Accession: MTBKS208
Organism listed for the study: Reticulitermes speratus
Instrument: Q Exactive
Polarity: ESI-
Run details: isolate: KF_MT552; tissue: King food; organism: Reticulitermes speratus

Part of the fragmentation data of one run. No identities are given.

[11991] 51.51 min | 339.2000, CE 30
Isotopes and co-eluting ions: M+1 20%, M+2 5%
strong (>30%): 339.200
medium (5-30%): 183.012
weak (<5%): 51.967 67.072

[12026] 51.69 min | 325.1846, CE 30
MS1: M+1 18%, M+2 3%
strong (>30%): 325.184
medium (5-30%): 183.011
weak (<5%): 139.063 192.240 248.824

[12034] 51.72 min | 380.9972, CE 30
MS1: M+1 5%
strong (>30%): 74.972 91.572 91.577 97.645 230.986
medium (5-30%): 51.621 100.613

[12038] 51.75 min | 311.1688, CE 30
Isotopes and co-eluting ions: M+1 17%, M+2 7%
strong (>30%): 311.169
medium (5-30%): 183.011

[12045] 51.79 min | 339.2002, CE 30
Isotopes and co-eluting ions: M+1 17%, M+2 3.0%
strong (>30%): 339.200
weak (<5%): 183.011 227.000 319.180

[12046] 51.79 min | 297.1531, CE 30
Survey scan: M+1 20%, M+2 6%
strong (>30%): 297.153
medium (5-30%): 94.993 144.991 183.011

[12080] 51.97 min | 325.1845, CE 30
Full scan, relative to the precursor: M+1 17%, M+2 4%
strong (>30%): 325.184
medium (5-30%): 183.011
weak (<5%): 279.857

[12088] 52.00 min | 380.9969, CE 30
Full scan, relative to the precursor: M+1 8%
strong (>30%): 61.143 86.252 91.577 100.659 115.410 117.265 153.006 180.988 296.748
medium (5-30%): 50.291 51.139 58.864 103.155

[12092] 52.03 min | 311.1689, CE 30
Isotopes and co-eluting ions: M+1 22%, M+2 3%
strong (>30%): 311.169
medium (5-30%): 183.011
weak (<5%): 50.904 53.969 56.904 102.056 118.151 150.073 303.771

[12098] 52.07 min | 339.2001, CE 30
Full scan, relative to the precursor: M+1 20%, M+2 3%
strong (>30%): 339.200
medium (5-30%): 91.574 183.011
weak (<5%): 59.466 72.478 139.490 216.010 221.612 253.500 283.544

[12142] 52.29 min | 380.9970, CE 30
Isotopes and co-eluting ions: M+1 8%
strong (>30%): 80.087 128.937 151.077

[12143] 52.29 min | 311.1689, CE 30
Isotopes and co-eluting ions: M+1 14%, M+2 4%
strong (>30%): 311.169
medium (5-30%): 183.011
weak (<5%): 63.042 77.892 83.890 217.754

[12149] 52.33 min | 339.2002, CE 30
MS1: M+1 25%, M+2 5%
strong (>30%): 339.200
medium (5-30%): 183.012
weak (<5%): 57.929 106.004 175.176 273.968

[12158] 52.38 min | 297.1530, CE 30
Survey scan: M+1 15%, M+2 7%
strong (>30%): 297.153
medium (5-30%): 94.994 144.990 183.011
weak (<5%): 80.893 89.059 145.981 272.730

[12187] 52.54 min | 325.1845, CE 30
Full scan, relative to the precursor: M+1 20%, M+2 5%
strong (>30%): 325.184
medium (5-30%): 183.011
weak (<5%): 50.048 57.994 62.046 217.866 309.342

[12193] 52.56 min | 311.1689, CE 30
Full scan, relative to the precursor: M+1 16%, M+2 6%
strong (>30%): 311.169
medium (5-30%): 183.011
weak (<5%): 96.985 262.903

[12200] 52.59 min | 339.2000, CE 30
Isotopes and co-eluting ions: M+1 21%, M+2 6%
strong (>30%): 339.200
medium (5-30%): 183.011
weak (<5%): 98.108 103.919 126.857 318.129

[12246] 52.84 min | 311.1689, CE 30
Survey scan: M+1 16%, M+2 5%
strong (>30%): 311.169
medium (5-30%): 183.011
weak (<5%): 63.068 74.935 76.953 84.005 104.019 184.015 190.974 216.008 224.217 253.227

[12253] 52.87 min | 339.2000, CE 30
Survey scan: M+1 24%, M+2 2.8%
strong (>30%): 339.200
medium (5-30%): 183.011
weak (<5%): 89.008 116.973

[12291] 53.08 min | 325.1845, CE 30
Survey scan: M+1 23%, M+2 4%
strong (>30%): 325.184
medium (5-30%): 183.011
weak (<5%): 169.195 189.079 247.310 296.894

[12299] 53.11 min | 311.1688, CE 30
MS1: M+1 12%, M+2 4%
strong (>30%): 311.169
medium (5-30%): 183.011
weak (<5%): 57.736 70.183 91.573 91.578 129.956 134.490 136.691 154.427

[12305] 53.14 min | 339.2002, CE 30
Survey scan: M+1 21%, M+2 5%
strong (>30%): 339.200
medium (5-30%): 183.011
weak (<5%): 75.996 86.979 111.043 199.855 303.939

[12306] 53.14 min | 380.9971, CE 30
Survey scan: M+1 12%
strong (>30%): 89.070 127.075 254.988 303.676

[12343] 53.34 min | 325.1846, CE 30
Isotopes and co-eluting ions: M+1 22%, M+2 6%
strong (>30%): 325.184
medium (5-30%): 183.011
weak (<5%): 57.911 105.030 193.123 205.843 245.050 315.982

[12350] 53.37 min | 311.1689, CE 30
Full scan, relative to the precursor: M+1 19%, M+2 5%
strong (>30%): 311.169
medium (5-30%): 183.011
weak (<5%): 139.113 249.008 249.109

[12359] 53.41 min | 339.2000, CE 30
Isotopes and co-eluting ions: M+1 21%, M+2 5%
strong (>30%): 339.200
weak (<5%): 53.998 183.011 193.991

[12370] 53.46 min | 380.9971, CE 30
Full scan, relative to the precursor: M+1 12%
strong (>30%): 54.299 63.240 68.247 81.321 91.572 91.577 200.923 221.599 230.985 252.631

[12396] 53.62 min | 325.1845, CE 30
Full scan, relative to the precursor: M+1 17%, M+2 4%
strong (>30%): 325.184
medium (5-30%): 183.011
weak (<5%): 107.892

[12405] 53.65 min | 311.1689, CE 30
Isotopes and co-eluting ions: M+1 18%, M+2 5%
strong (>30%): 311.169
medium (5-30%): 183.010
weak (<5%): 67.053 102.901

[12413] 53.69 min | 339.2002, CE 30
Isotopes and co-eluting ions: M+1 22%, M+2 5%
strong (>30%): 339.200
weak (<5%): 51.060 81.909 183.010 223.879

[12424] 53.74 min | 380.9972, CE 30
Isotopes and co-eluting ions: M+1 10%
strong (>30%): 72.078 90.031 92.024 130.991 180.987 230.985 254.742 340.985

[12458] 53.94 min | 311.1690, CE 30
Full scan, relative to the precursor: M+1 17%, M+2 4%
strong (>30%): 311.169
medium (5-30%): 183.010
weak (<5%): 59.908 131.174 174.193 258.321

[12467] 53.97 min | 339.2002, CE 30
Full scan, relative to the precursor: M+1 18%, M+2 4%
strong (>30%): 339.200
weak (<5%): 55.891 96.995 183.011

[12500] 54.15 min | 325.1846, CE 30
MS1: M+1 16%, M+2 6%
strong (>30%): 325.184
medium (5-30%): 183.011
weak (<5%): 127.117 139.183 143.951 179.136 255.858 275.843

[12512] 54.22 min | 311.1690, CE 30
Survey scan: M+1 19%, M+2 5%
strong (>30%): 311.169
medium (5-30%): 183.011
weak (<5%): 98.982 172.131 173.222 246.123

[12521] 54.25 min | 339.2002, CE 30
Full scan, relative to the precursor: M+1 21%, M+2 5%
strong (>30%): 339.200
medium (5-30%): 183.011
weak (<5%): 144.815 162.033 223.867

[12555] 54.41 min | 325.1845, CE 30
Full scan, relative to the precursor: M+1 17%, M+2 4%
strong (>30%): 325.184
medium (5-30%): 183.011
weak (<5%): 55.065 154.965 188.950 310.334

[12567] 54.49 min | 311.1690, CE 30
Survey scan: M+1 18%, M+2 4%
strong (>30%): 311.169
medium (5-30%): 183.011
weak (<5%): 67.030 83.988 93.988 96.959

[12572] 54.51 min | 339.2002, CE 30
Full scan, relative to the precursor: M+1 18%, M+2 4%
strong (>30%): 339.200
medium (5-30%): 183.011
weak (<5%): 131.130 303.942

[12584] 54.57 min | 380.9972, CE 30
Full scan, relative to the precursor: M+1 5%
strong (>30%): 51.758 89.232 91.572 91.578 188.143 199.274 207.313 220.469 271.600 287.029

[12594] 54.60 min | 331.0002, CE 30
strong (>30%): 330.999 487.544 615.156 669.633 698.003 782.174 1251.103 1476.227 1625.311

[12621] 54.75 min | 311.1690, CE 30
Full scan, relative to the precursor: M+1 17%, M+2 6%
strong (>30%): 311.169
medium (5-30%): 183.011
weak (<5%): 74.026

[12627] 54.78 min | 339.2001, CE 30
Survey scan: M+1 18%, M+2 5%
strong (>30%): 339.200
medium (5-30%): 183.011
weak (<5%): 96.972 126.090 151.809 183.922 215.242 309.180

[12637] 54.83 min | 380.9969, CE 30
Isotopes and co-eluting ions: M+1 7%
strong (>30%): 58.672 60.688 91.572 91.577 96.873 100.305 121.552 121.574 143.754 230.987 234.348 256.632

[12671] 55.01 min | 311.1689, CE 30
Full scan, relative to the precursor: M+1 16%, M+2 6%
strong (>30%): 311.169
medium (5-30%): 183.011
weak (<5%): 70.045 71.089 79.064 80.955 169.883

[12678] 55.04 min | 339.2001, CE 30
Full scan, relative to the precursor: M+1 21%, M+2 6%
strong (>30%): 339.200
medium (5-30%): 183.011
weak (<5%): 56.069 70.104 162.086 196.091 279.787

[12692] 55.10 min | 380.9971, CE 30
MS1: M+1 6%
strong (>30%): 69.731 75.304 89.495 91.572 91.577 94.470 114.681 170.978 187.450 196.099 209.327 221.392 234.316

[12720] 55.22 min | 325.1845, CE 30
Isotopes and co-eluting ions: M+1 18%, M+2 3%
strong (>30%): 325.184
medium (5-30%): 183.012
weak (<5%): 51.197 52.028 56.511 66.283 68.422 91.574 91.579 129.665

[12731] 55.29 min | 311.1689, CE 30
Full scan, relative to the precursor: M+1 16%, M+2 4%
strong (>30%): 311.169
medium (5-30%): 183.011
weak (<5%): 98.966 111.107 174.968

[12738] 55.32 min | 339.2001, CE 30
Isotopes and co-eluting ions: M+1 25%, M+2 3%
strong (>30%): 339.200
medium (5-30%): 183.011
weak (<5%): 64.026 67.078 89.001 180.043 196.253

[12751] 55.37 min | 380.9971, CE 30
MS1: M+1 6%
strong (>30%): 52.931 56.006 129.990 130.991 230.986 272.231 315.691

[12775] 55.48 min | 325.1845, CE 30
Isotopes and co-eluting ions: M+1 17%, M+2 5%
strong (>30%): 325.184
medium (5-30%): 183.011
weak (<5%): 56.065 61.017 167.188

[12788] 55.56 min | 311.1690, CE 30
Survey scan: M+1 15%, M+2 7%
strong (>30%): 311.169
medium (5-30%): 183.011
weak (<5%): 84.104 91.573 91.578 105.419 134.415 248.620

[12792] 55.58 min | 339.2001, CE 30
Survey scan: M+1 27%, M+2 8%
strong (>30%): 339.200
medium (5-30%): 183.011
weak (<5%): 99.967 116.128 128.930

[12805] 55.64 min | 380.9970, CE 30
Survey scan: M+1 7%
strong (>30%): 63.986 81.998 129.834 130.992 180.990 255.259

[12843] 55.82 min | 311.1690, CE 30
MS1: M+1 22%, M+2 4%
strong (>30%): 311.169
medium (5-30%): 183.011
weak (<5%): 133.003 302.338

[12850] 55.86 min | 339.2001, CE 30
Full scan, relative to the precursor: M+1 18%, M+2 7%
strong (>30%): 339.200
medium (5-30%): 183.011
weak (<5%): 196.951 264.882

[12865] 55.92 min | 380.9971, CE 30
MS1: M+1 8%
strong (>30%): 61.055 130.992 145.088 149.183 278.231 377.007

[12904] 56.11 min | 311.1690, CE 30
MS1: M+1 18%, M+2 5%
strong (>30%): 311.169
medium (5-30%): 183.011
weak (<5%): 56.068 112.885 119.995 252.770 264.965

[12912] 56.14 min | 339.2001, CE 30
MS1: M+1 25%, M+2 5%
strong (>30%): 339.200
weak (<5%): 56.994 70.982 183.012 288.907 292.934

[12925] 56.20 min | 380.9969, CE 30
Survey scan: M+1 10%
strong (>30%): 77.689 91.575 168.360 180.988 230.986 336.344
medium (5-30%): 52.458 56.555 59.778 63.106 95.504 110.438

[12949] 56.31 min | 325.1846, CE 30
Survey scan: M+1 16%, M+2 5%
strong (>30%): 325.184
medium (5-30%): 183.011
weak (<5%): 52.041 119.049 140.945 281.235 302.178

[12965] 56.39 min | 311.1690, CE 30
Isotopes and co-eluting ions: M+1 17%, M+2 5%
strong (>30%): 311.169
medium (5-30%): 183.011
weak (<5%): 124.034 130.042 160.974
